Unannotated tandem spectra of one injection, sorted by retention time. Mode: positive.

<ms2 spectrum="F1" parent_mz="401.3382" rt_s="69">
<x>57.0717 89.0594 121.0645 122.0683 133.0852 165.0903 166.0941 177.1107 209.1163 210.1194 234.1921 271.1537 272.1566 278.2190 383.2798 384.2816</x>
<RelativeIntensity>0.04 0.07 0.15 0.09 0.05 0.11 0.10 0.03 0.04 0.05 0.05 0.57 0.91 0.04 0.03 1.00</RelativeIntensity>
</ms2>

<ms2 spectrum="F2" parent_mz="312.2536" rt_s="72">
<x>57.0714 89.0592 93.0689 95.0499 121.0648 165.0884 183.1002 295.2288 312.2524</x>
<RelativeIntensity>0.11 0.06 0.02 0.02 0.22 0.10 1.00 0.03 0.50</RelativeIntensity>
</ms2>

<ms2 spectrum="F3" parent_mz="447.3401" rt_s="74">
<x>89.0596 121.0641 122.0675 133.0860 134.0912 135.0898 165.0906 166.0933 167.0927 210.1184 211.1244 234.1910 277.2133 278.2235 279.2164 280.2260 316.1800 317.1845 318.1859 429.3136 430.3115 447.3381</x>
<RelativeIntensity>0.02 0.04 0.04 0.04 0.03 0.03 0.04 0.04 0.04 0.03 0.02 0.03 0.02 0.05 0.02 0.02 0.06 0.27 0.30 0.06 0.97 1.00</RelativeIntensity>
</ms2>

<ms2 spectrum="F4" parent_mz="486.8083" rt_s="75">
<x>59.0636 73.0262 121.0616 165.0839 177.0865 233.1858 279.1428 329.1491 359.2001 471.3325</x>
<RelativeIntensity>0.41 0.07 0.09 0.27 0.04 0.39 0.14 0.10 0.78 1.00</RelativeIntensity>
</ms2>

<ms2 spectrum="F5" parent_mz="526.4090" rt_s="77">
<x>55.0573 79.0528 83.0871 100.1117 234.0773 315.1744 385.2750 427.3092 465.2493 466.2527 508.2771 526.4071</x>
<RelativeIntensity>0.01 0.01 0.01 0.11 0.01 0.01 0.22 0.03 0.02 0.03 0.01 1.00</RelativeIntensity>
</ms2>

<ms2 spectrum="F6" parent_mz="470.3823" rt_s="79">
<x>88.0791 88.1135 209.1226 453.3158 453.3591 470.3883</x>
<RelativeIntensity>0.04 0.66 0.03 0.16 0.07 1.00</RelativeIntensity>
</ms2>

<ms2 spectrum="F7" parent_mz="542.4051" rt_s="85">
<x>88.1135 102.1267 542.4084</x>
<RelativeIntensity>0.28 0.01 1.00</RelativeIntensity>
</ms2>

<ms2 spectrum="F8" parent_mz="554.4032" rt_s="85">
<x>100.1112 413.2690 554.4057</x>
<RelativeIntensity>0.14 0.76 1.00</RelativeIntensity>
</ms2>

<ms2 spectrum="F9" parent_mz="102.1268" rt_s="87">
<x>58.0709 60.0474 60.0856 76.0301 102.1298</x>
<RelativeIntensity>0.02 0.47 0.16 0.01 1.00</RelativeIntensity>
</ms2>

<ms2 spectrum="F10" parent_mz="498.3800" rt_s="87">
<x>88.1121 102.1303 372.9605 480.3233 498.3813</x>
<RelativeIntensity>0.33 0.03 0.07 0.03 1.00</RelativeIntensity>
</ms2>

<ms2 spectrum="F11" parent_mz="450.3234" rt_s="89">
<x>57.0764 127.0321 363.2873 364.7198 364.7401 365.1135 377.0887 385.7411 433.1530 441.8048</x>
<RelativeIntensity>0.07 0.05 0.16 0.08 0.12 0.08 0.04 0.12 1.00 0.17</RelativeIntensity>
</ms2>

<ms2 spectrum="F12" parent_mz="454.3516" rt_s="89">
<x>88.0738 88.1141 100.1151 177.0921 313.2770 454.3453</x>
<RelativeIntensity>0.13 0.69 0.03 0.09 0.06 1.00</RelativeIntensity>
</ms2>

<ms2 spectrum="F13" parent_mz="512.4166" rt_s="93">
<x>89.0603 131.0694 133.0862 177.1114 221.1337 239.1501 283.1675 283.1799 327.1994 495.3885 512.4124</x>
<RelativeIntensity>0.07 0.02 0.11 0.06 0.02 0.02 0.01 0.01 0.49 0.10 1.00</RelativeIntensity>
</ms2>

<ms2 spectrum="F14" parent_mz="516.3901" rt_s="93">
<x>57.0722 89.0601 121.0638 133.0862 147.0789 163.1108 165.0897 177.1115 209.1156 233.1894 253.1406 261.2216 271.1531 277.2140 305.2455 315.1757 349.2659 359.2061 415.2701 443.3017 471.3308 499.3621 507.8471 516.3835</x>
<RelativeIntensity>0.01 0.02 0.03 0.04 0.01 0.01 0.04 0.02 0.02 0.02 0.01 0.03 0.01 0.03 0.05 0.01 0.01 0.19 0.02 0.01 0.04 0.36 0.02 1.00</RelativeIntensity>
</ms2>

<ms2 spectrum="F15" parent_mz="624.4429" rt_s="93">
<x>89.0622 131.0721 133.0859 177.1147 221.1383 233.1904 494.2925 516.3050 520.3120 524.8257 524.8597 607.3643 607.4357 624.4401</x>
<RelativeIntensity>0.03 0.03 0.05 0.02 0.05 0.04 0.01 0.14 0.03 0.15 0.04 0.08 0.02 1.00</RelativeIntensity>
</ms2>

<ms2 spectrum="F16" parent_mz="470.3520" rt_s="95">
<x>83.0871 88.1132 89.0620 121.0694 133.0873 135.0866 147.0823 165.0882 177.1140 209.1235 221.1428 243.1533 247.1499 284.1783 285.1793 315.1595 315.1826 362.2195 370.7371 453.2853 453.3164 453.3626 470.3497</x>
<RelativeIntensity>0.01 0.25 0.06 0.07 0.09 0.03 0.03 0.05 0.09 0.04 0.03 0.03 0.04 0.06 0.14 0.02 0.14 0.35 0.42 0.04 0.35 0.04 1.00</RelativeIntensity>
</ms2>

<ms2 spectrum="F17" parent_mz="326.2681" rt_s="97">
<x>57.0730 71.0907 71.0970 88.1191 121.0685 165.0916 183.1041 197.1168 239.1651 326.2661</x>
<RelativeIntensity>0.11 0.19 0.04 0.05 0.19 0.10 1.00 0.24 0.15 0.88</RelativeIntensity>
</ms2>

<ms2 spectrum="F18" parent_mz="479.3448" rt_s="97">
<x>57.0727 89.0617 113.1297 121.0606 133.0843 165.0884 177.1099 386.7346 442.7938 442.8299 462.1792 462.1932 470.8138 470.8362 470.8511 479.3431</x>
<RelativeIntensity>0.01 0.06 0.01 0.05 0.05 0.05 0.04 0.18 0.21 0.07 0.07 0.11 0.06 0.24 0.05 1.00</RelativeIntensity>
</ms2>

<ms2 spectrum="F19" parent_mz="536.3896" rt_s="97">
<x>80.0613 89.0600 102.0709 133.0853 147.0645 177.1102 221.1399 243.1535 281.0509 281.1669 309.1972 406.2341 428.2578 436.7717 437.2711 451.2183 476.2870 527.8608 536.3868</x>
<RelativeIntensity>0.02 0.10 0.02 0.10 0.02 0.11 0.01 0.05 0.07 0.10 0.04 0.02 0.17 0.42 0.06 0.02 0.03 0.09 1.00</RelativeIntensity>
</ms2>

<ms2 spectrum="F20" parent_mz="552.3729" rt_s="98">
<x>57.0705 133.0798 165.0926 221.1504 235.1196 333.2810 459.7806 487.7945 515.8292 535.2905 543.8610 552.3696</x>
<RelativeIntensity>0.02 0.02 0.01 0.03 0.04 0.07 0.05 0.04 0.14 0.08 0.16 1.00</RelativeIntensity>
</ms2>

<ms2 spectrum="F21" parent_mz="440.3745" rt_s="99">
<x>69.0698 88.1141 100.1088 273.2183 306.1752 310.9984 311.1828 317.2576 328.2971 367.0546 367.0780 422.2812 423.1193 423.1314 423.3125 440.3712</x>
<RelativeIntensity>0.01 0.37 0.02 0.01 0.05 0.19 0.19 0.01 0.04 0.11 0.10 0.06 0.19 0.08 0.28 1.00</RelativeIntensity>
</ms2>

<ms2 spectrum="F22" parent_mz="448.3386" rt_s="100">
<x>89.0603 133.0843 177.1107 195.1253 199.1282 296.1806 305.1154 340.2088 348.7202 448.3332</x>
<RelativeIntensity>0.13 0.06 0.09 0.05 0.05 0.06 0.06 0.33 0.52 1.00</RelativeIntensity>
</ms2>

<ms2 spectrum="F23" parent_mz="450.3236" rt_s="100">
<x>57.0740 85.1022 87.0385 121.0702 133.0859 165.0882 207.1320 338.1590 345.2765 364.7181 365.1083 385.7449 433.1454 433.1601 441.8088</x>
<RelativeIntensity>0.13 0.09 0.06 0.30 0.16 0.09 0.15 0.12 0.13 0.19 0.19 0.13 0.07 0.14 1.00</RelativeIntensity>
</ms2>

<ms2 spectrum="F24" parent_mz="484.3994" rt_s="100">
<x>74.1019 88.1150 102.1277 133.0886 161.0868 161.1029 217.1530 249.1490 317.2475 355.2054 367.1900 467.3337 484.3980</x>
<RelativeIntensity>0.02 0.16 0.20 0.27 0.06 0.06 0.04 0.06 0.57 0.19 0.19 1.00 0.91</RelativeIntensity>
</ms2>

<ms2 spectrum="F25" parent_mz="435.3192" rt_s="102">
<x>57.0746 85.0986 113.1326 133.0917 165.0300 165.0935 183.0376 183.0614 228.9981 398.7724 426.8005 426.8195 435.3143</x>
<RelativeIntensity>0.06 0.14 0.09 0.09 0.05 0.05 0.08 0.05 0.41 0.11 0.08 0.12 1.00</RelativeIntensity>
</ms2>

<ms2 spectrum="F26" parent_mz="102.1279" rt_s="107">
<x>58.0731 60.0474 60.0833 74.1008 102.1305</x>
<RelativeIntensity>0.01 0.50 0.16 0.05 1.00</RelativeIntensity>
</ms2>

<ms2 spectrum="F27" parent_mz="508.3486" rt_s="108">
<x>57.0734 77.0598 87.0483 89.0618 121.0669 131.0694 133.0910 147.0201 151.1080 165.0897 183.0393 221.1315 229.0070 289.2530 367.2892 379.1609 415.7346 415.7571 435.1671 443.7772 471.7859 491.2272 491.2511 491.2667 499.8307 508.3486</x>
<RelativeIntensity>0.04 0.04 0.06 0.12 0.03 0.03 0.11 0.03 0.06 0.14 0.08 0.02 0.07 0.06 0.47 0.02 0.26 0.05 0.36 0.07 0.24 0.27 0.12 0.08 0.19 1.00</RelativeIntensity>
</ms2>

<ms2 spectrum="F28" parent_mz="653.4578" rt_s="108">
<x>89.0617 133.0839 147.0817 155.0979 161.1193 177.1113 221.1315 546.8301 547.3137 564.3800 636.4081 647.7605</x>
<RelativeIntensity>0.14 0.33 0.06 0.06 0.06 0.23 0.10 1.00 0.24 0.06 0.29 0.32</RelativeIntensity>
</ms2>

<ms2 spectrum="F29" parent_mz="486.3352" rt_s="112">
<x>57.0730 89.0608 121.0654 133.0854 147.0815 165.0917 177.1089 207.1400 209.1200 227.1250 275.2341 315.1798 319.2632 357.2247 393.7264 413.2911 421.7633 449.7915 469.3511 477.8242 484.8250 486.3312 486.3413</x>
<RelativeIntensity>0.03 0.05 0.08 0.09 0.02 0.10 0.04 0.02 0.06 0.03 0.04 0.53 0.10 0.10 0.05 0.03 0.03 0.05 1.00 0.03 0.02 0.07 0.03</RelativeIntensity>
</ms2>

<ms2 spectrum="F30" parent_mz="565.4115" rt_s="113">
<x>73.0647 89.0601 102.0648 119.0852 124.0783 133.0833 177.1125 199.1211 243.1477 325.2085 332.1426 450.2793 458.7899 548.2647 548.2786 548.3358</x>
<RelativeIntensity>0.04 0.19 0.02 0.05 0.02 0.23 0.26 0.06 0.10 0.23 0.04 0.29 1.00 0.15 0.05 0.25</RelativeIntensity>
</ms2>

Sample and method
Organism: Rattus norvegicus
Method: positive mode
Treatment: 10 minutes exercise
Material: isolated skeletal muscle mitochondria (gastrocnemius)
Strain: high capacity runner (HCR)
Title: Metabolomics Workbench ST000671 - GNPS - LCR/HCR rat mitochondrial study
